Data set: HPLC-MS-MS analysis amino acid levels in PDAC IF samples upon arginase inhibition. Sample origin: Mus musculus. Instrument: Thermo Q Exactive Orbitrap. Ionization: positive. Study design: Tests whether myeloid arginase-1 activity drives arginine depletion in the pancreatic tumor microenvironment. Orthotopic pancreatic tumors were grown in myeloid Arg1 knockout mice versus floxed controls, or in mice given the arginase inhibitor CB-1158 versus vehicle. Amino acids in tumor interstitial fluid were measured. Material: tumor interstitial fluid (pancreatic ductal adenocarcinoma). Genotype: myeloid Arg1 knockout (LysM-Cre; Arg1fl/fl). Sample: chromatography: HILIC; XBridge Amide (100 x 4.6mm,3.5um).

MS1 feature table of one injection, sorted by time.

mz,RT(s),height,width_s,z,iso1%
316.175,332,9.1e4,6,-,-
320.294,332,9.0e4,6,-,-
386.254,332,8.4e4,6,-,-
352.247,332,8.1e4,7,-,-
343.188,332,7.8e4,6,-,-
138.091,332,7.8e4,62,-,-
253.164,332,7.8e4,7,-,-
298.274,332,6.9e4,4,-,-
250.201,332,6.8e4,16,-,-
316.284,332,6.8e4,6,-,-
185.092,332,4.2e4,19,-,-
106.291,332,4.0e4,6,-,-
418.243,332,3.8e4,49,-,-
174.149,334,8.4e5,7,1,10
476.306,334,8.0e5,7,1,22
371.326,334,5.1e5,6,-,-
497.235,334,5.0e5,9,1,19
191.008,334,3.9e5,6,-,-
206.982,334,3.7e5,7,-,-
283.175,334,3.4e5,7,-,-
386.326,334,2.8e5,6,-,-
401.261,334,2.6e5,6,2,33
431.177,334,2.2e5,8,-,-
302.305,334,2.0e5,7,-,-
200.237,334,1.9e5,6,-,-
467.300,334,1.8e5,9,2,59
244.263,334,1.8e5,6,-,-
446.325,334,1.5e5,6,-,-
379.248,334,1.5e5,7,-,-
218.190,334,1.4e5,6,-,-
445.789,334,1.4e5,6,-,-
391.188,334,1.4e5,7,-,-
372.274,334,1.3e5,7,-,-
399.357,334,1.2e5,6,-,-
412.341,334,1.2e5,6,-,-
285.290,334,1.1e5,6,-,-
335.146,334,1.1e5,7,-,-
175.034,334,1.0e5,7,-,-
337.104,334,1.0e5,6,-,-
86.060,334,9.8e4,19,-,-
274.191,334,9.2e4,6,-,-
481.261,334,8.2e4,6,-,-
184.073,334,7.1e4,29,-,-
141.102,334,5.4e4,74,-,-
403.208,334,4.8e4,7,-,-
102.034,334,4.8e4,20,-,-
208.980,334,4.6e4,6,-,-
175.087,334,3.9e4,55,-,-
467.248,335,6.3e5,9,1,21
423.274,335,1.8e5,9,2,59
241.191,335,1.5e5,9,-,-
178.089,335,1.1e5,7,-,-
437.235,335,1.0e5,7,-,-
492.368,335,1.0e5,7,-,-
393.209,335,8.8e4,7,-,-
133.086,335,4.9e4,17,-,-
394.294,336,5.6e5,9,1,29
261.131,336,5.2e5,7,-,-
123.050,336,4.1e5,6,-,-
305.157,336,3.3e5,7,-,-
212.149,336,2.9e5,9,-,-
489.314,336,1.8e5,10,2,47
349.183,336,1.7e5,7,-,-
288.253,336,1.4e5,9,-,-
410.266,336,8.4e4,6,-,-
290.127,336,7.8e4,7,-,-
490.352,336,6.6e4,7,-,-
185.165,336,5.0e4,13,-,-
332.243,336,4.6e4,9,-,-
329.316,338,6.7e5,9,1,17
123.050,338,5.0e5,11,-,-
440.309,338,2.3e5,7,-,-
392.279,338,1.2e5,10,-,-
300.030,338,8.4e4,20,-,-
488.337,338,8.3e4,6,-,-
123.694,338,6.4e4,9,-,-
122.421,338,6.3e4,9,-,-
66.034,338,5.9e4,137,-,-
412.268,338,5.0e4,17,-,-
304.037,338,4.5e4,17,-,-
408.250,338,4.4e4,9,-,-
472.399,338,4.2e4,6,-,-
155.154,338,4.1e4,7,-,-
164.082,339,4.5e5,13,-,-
253.133,339,2.6e5,9,-,-
284.056,339,1.9e5,19,-,-
344.298,339,1.5e5,11,-,-
272.185,339,1.4e5,13,-,-
288.063,339,1.2e5,19,-,-
212.938,339,1.1e5,10,-,-
196.964,339,1.1e5,9,-,-
227.166,339,7.2e4,7,-,-
468.368,339,6.0e4,23,-,-
143.081,339,5.4e4,13,-,-
209.165,339,4.7e4,10,-,-
124.052,341,7.3e5,11,1,6
119.060,341,1.3e5,11,-,-
80.049,341,1.2e5,16,-,-
96.044,341,6.8e4,19,-,-
79.041,341,6.6e4,11,-,-
228.173,341,5.9e4,9,-,-
490.329,341,5.7e4,10,-,-
488.312,341,2.9e4,8,-,-
206.139,342,2.0e5,16,-,-
208.154,342,1.9e5,13,-,-
441.331,342,1.3e5,13,1,31
240.232,342,6.5e4,10,-,-
279.647,342,3.9e4,22,-,-
324.264,342,3.8e4,10,-,-
143.118,342,3.6e4,20,-,-
123.050,344,7.0e5,8,-,-
189.052,344,6.5e5,13,1,8
173.078,344,4.5e5,13,1,8
151.096,344,3.8e5,15,-,-
123.007,344,1.7e5,11,-,-
168.123,344,1.5e5,15,-,-
381.251,344,1.4e5,11,1,15
266.081,344,8.9e4,26,-,-
358.295,344,6.1e4,10,-,-
365.277,344,4.5e4,10,-,-
243.182,344,4.0e4,7,-,-
105.066,344,3.9e4,88,-,-
368.279,346,7.5e5,13,-,-
464.313,346,6.0e5,13,1,26
176.992,346,2.4e5,17,-,-
266.173,346,2.2e5,14,1,16
161.018,346,7.2e4,16,-,-
466.352,346,5.4e4,26,-,-
197.089,346,4.9e4,13,-,-
302.243,348,5.6e5,13,1,12
226.180,348,3.6e5,14,-,-
282.146,348,2.6e5,13,-,-
357.285,348,2.4e5,13,1,18
192.966,348,2.3e5,16,-,-
262.074,348,1.4e5,22,-,-
452.313,348,5.5e4,16,-,-
331.204,348,4.9e4,12,-,-
381.215,349,4.8e4,14,-,-
124.062,349,3.9e4,16,-,-
194.964,349,3.9e4,13,-,-
134.081,351,1.2e5,30,-,-
439.301,352,4.6e5,13,-,-
343.259,352,3.8e5,15,-,-
401.312,352,2.3e5,15,1,32
462.297,352,1.7e5,13,1,22
462.321,352,1.1e5,16,1,35
460.279,352,6.6e4,10,-,-
186.988,352,5.0e4,15,-,-
303.239,352,3.5e4,13,-,-
247.009,352,2.9e4,9,-,-
444.368,354,2.1e5,15,1,26
118.066,354,1.2e5,29,-,-
202.962,354,4.1e4,12,-,-
356.279,355,8.2e4,17,-,-
271.274,355,7.6e4,13,-,-
476.254,357,1.3e5,13,1,22
366.263,357,9.2e4,13,-,-
111.055,357,7.0e4,36,-,-
104.107,357,3.8e4,29,-,-
265.140,357,3.2e4,9,-,-
353.232,358,6.4e5,16,1,20
442.353,358,3.0e5,10,1,31
124.083,358,9.2e4,12,-,-
161.993,358,5.2e4,39,-,-
221.170,358,5.2e4,26,-,-
207.124,358,3.5e4,49,-,-
286.310,358,3.1e4,26,-,-
376.341,358,3.0e4,20,-,-
302.215,359,4.9e5,12,1,18
212.118,359,2.4e5,13,-,-
302.305,359,1.4e5,13,1,25
286.249,359,5.9e4,39,-,-
416.267,359,4.0e4,10,-,-
221.055,359,3.2e4,12,-,-
342.263,361,4.7e5,13,1,19
288.160,361,6.4e4,10,-,-
348.274,361,5.7e4,23,-,-
491.225,361,3.1e4,7,-,-
438.321,363,2.2e5,9,1,25
460.293,363,1.3e5,12,2,51
131.081,363,9.3e4,25,-,-
339.240,363,6.8e4,9,-,-
261.073,363,5.7e4,19,-,-
438.280,363,5.6e4,12,2,64
423.216,363,4.8e4,19,-,-
266.152,363,4.2e4,39,-,-
323.266,363,3.9e4,6,-,-
338.280,363,3.3e4,6,-,-
481.222,363,3.2e4,13,-,-
444.332,363,2.9e4,22,-,-
482.324,364,8.1e5,9,1,26
335.221,364,1.9e5,23,1,21
234.917,364,1.2e5,41,-,-
492.771,364,9.8e4,10,2,31
245.099,364,9.6e4,19,-,-
470.757,364,6.2e4,13,2,48
286.212,364,5.6e4,10,-,-
240.232,364,5.5e4,10,-,-
300.946,364,4.2e4,38,-,-
236.915,364,3.7e4,31,-,-
269.222,364,2.9e4,6,-,-
250.093,365,6.0e5,12,1,11
480.308,365,5.8e5,9,1,27
416.337,365,4.5e5,10,1,26
300.289,365,3.3e5,10,-,-
480.345,365,1.4e5,9,-,-
395.167,365,1.0e5,13,-,-
439.193,365,9.8e4,17,-,-
468.344,365,9.8e4,9,-,-
418.264,365,5.8e4,16,-,-
379.193,365,5.1e4,13,-,-
410.266,365,5.0e4,9,-,-
436.305,365,3.7e4,10,-,-
283.173,365,3.7e4,9,-,-
448.745,365,3.3e4,10,-,-
478.292,367,3.7e5,15,1,27
388.269,367,2.6e5,22,1,31
202.969,367,1.8e5,38,-,-
466.329,367,1.4e5,9,1,27
490.291,367,5.2e4,9,-,-
319.115,367,4.4e4,15,-,-
220.941,367,4.2e4,41,-,-
315.264,367,3.6e4,7,-,-
218.943,368,2.7e5,42,-,-
414.321,368,2.4e5,10,1,26
372.274,368,8.1e4,15,-,-
477.245,368,7.1e4,12,-,-
492.249,368,7.0e4,7,-,-
186.995,368,6.4e4,43,-,-
374.238,368,4.9e4,12,-,-
412.290,368,4.4e4,9,-,-
118.830,368,3.6e4,9,-,-
368.264,368,3.0e4,9,-,-
360.958,368,3.0e4,29,-,-
440.313,370,1.8e5,7,-,-
434.180,370,1.3e5,12,1,26
459.351,370,1.2e5,7,-,-
456.316,370,7.4e4,10,-,-
337.237,370,7.1e4,13,-,-
351.141,370,6.8e4,13,-,-
372.285,370,6.7e4,10,-,-
198.010,370,5.3e4,43,-,-
298.185,370,5.1e4,13,-,-
433.220,370,4.6e4,12,-,-
131.156,370,4.4e4,7,-,-
250.956,370,4.4e4,10,-,-
455.109,370,3.8e4,9,-,-
266.930,370,3.8e4,12,-,-
328.248,371,3.3e5,12,1,21
340.248,371,2.9e5,13,1,20
430.338,371,1.1e5,12,-,-
203.139,371,9.2e4,13,-,-
452.277,371,6.8e4,9,-,-
182.190,371,5.4e4,9,-,-
370.270,371,5.0e4,9,-,-
335.167,371,5.0e4,16,-,-
354.985,371,3.5e4,7,-,-
212.164,371,3.3e4,29,-,-
386.290,373,7.0e5,7,1,22
388.305,373,6.4e5,7,1,21
412.305,373,4.4e5,7,1,27
338.232,373,4.3e5,7,1,25
259.176,373,2.7e5,10,-,-
276.199,373,1.7e5,7,-,-
266.196,373,1.6e5,14,-,-
429.295,373,1.5e5,7,-,-
410.289,373,1.5e5,7,-,-
382.258,373,1.3e5,10,-,-
303.120,373,1.2e5,9,-,-
288.228,373,1.2e5,9,-,-
282.191,373,9.7e4,10,-,-
476.276,373,8.2e4,14,-,-
183.113,373,7.5e4,14,-,-
274.237,373,7.3e4,19,-,-
231.170,373,6.6e4,9,-,-
272.258,373,5.5e4,7,-,-
274.274,373,5.1e4,13,-,-
288.178,373,4.9e4,16,-,-
253.191,373,4.1e4,6,-,-
260.222,373,3.9e4,14,-,-
253.141,373,3.0e4,6,-,-
274.183,374,6.5e5,7,1,13
384.274,374,5.0e5,7,1,24
168.113,374,8.8e4,12,-,-
290.233,374,5.5e4,12,-,-
480.330,374,4.6e4,14,-,-
239.079,374,4.1e4,12,-,-
246.206,376,4.7e5,12,1,13
174.185,376,3.0e5,7,-,-
153.090,376,1.9e5,19,-,-
302.232,376,8.2e4,7,-,-
363.239,376,6.9e4,6,-,-
456.331,376,5.9e4,7,-,-
276.216,376,3.9e4,6,-,-
453.209,376,3.9e4,36,-,-
261.217,376,2.9e4,6,-,-
360.274,377,3.8e5,7,1,21
172.972,377,3.4e5,9,-,-
312.216,377,3.2e5,9,1,18
188.946,377,3.1e5,12,-,-
300.277,377,1.7e5,6,2,42
142.869,377,1.2e5,14,-,-
480.278,377,1.1e5,12,1,32
156.998,377,9.9e4,9,-,-
358.269,377,8.6e4,7,-,-
232.993,377,8.5e4,12,-,-
217.019,377,7.9e4,12,-,-
416.323,377,7.1e4,6,-,-
154.086,377,7.0e4,16,-,-
275.068,377,5.2e4,7,-,-
301.187,377,4.9e4,18,-,-
498.286,377,4.7e4,12,-,-
208.144,377,4.6e4,15,-,-
165.113,377,4.4e4,27,-,-
241.960,377,3.5e4,11,-,-
127.050,377,3.5e4,7,-,-
274.165,377,3.3e4,7,-,-
344.227,377,3.1e4,23,-,-
358.258,378,6.4e5,8,1,19
158.843,378,2.7e5,13,-,-
156.845,378,2.5e5,13,-,-
175.048,378,1.7e5,10,-,-
191.022,378,1.6e5,8,-,-
140.871,378,1.1e5,14,-,-
161.092,378,1.1e5,10,-,-
479.248,378,9.9e4,6,-,-
463.230,378,6.1e4,6,-,-
300.227,378,5.9e4,6,-,-
481.194,378,5.4e4,6,-,-
348.157,378,5.2e4,6,-,-
230.211,378,4.9e4,7,-,-
190.944,378,4.9e4,7,-,-
160.841,378,3.8e4,10,-,-
243.958,378,3.7e4,11,-,-
98.071,378,3.2e4,77,-,-
177.087,378,2.9e4,7,-,-
457.794,380,3.9e5,7,2,53
287.125,380,3.8e5,7,1,11
490.271,380,3.5e5,7,2,52
248.168,380,3.5e5,7,-,-
154.050,380,3.4e5,9,-,-
369.107,380,2.7e5,9,-,-
147.076,380,2.4e5,13,-,-
468.257,380,1.9e5,7,2,36
300.216,380,1.7e5,7,-,-
177.066,380,1.5e5,9,-,-
336.216,380,1.5e5,7,-,-
353.133,380,1.4e5,7,-,-
155.154,380,1.3e5,7,-,-
113.034,380,1.1e5,9,-,-
482.285,380,9.3e4,7,-,-
486.816,380,7.6e4,7,-,-
487.235,380,7.3e4,11,-,-
136.039,380,6.1e4,10,-,-
187.108,380,4.7e4,13,-,-
130.065,380,4.4e4,14,-,-
442.302,380,4.2e4,6,-,-
160.097,380,3.5e4,13,-,-
389.204,381,4.6e5,7,-,-
116.794,381,2.7e5,7,-,-
308.185,381,1.7e5,6,-,-
472.799,381,1.5e5,6,2,63
243.098,381,1.1e5,7,-,-
356.242,381,1.0e5,7,-,-
241.093,381,1.0e5,9,-,-
125.000,381,9.2e4,7,-,-
325.081,381,8.9e4,7,-,-
494.811,381,8.7e4,6,2,87
323.065,381,8.5e4,7,-,-
121.050,381,6.9e4,10,-,-
316.194,381,6.4e4,6,-,-
328.054,381,6.4e4,6,-,-
117.044,381,5.8e4,6,-,-
402.284,381,5.6e4,6,-,-
491.147,381,5.5e4,7,-,-
157.097,381,5.3e4,39,-,-
483.262,381,4.8e4,7,-,-
450.786,381,4.4e4,6,-,-
101.093,381,4.1e4,6,-,-
123.084,381,3.5e4,53,-,-
461.250,381,3.5e4,6,-,-
232.191,381,2.9e4,13,-,-
332.243,383,7.6e5,7,1,19
353.232,383,6.6e5,7,1,20
388.269,383,3.2e5,7,1,22
409.198,383,2.5e5,9,1,21
393.225,383,1.0e5,7,1,30
214.159,383,7.0e4,9,-,-
216.159,383,6.4e4,9,-,-
422.195,383,5.2e4,11,-,-
170.081,383,4.5e4,7,-,-
240.028,383,4.5e4,32,-,-
95.060,384,5.5e5,30,-,-
197.039,384,4.0e5,13,-,-
117.113,384,3.1e5,20,-,-
262.201,384,2.1e5,16,1,22
168.065,384,1.9e5,10,-,-
423.153,384,1.1e5,7,-,-
226.047,384,7.8e4,16,-,-
263.031,384,5.4e4,11,-,-
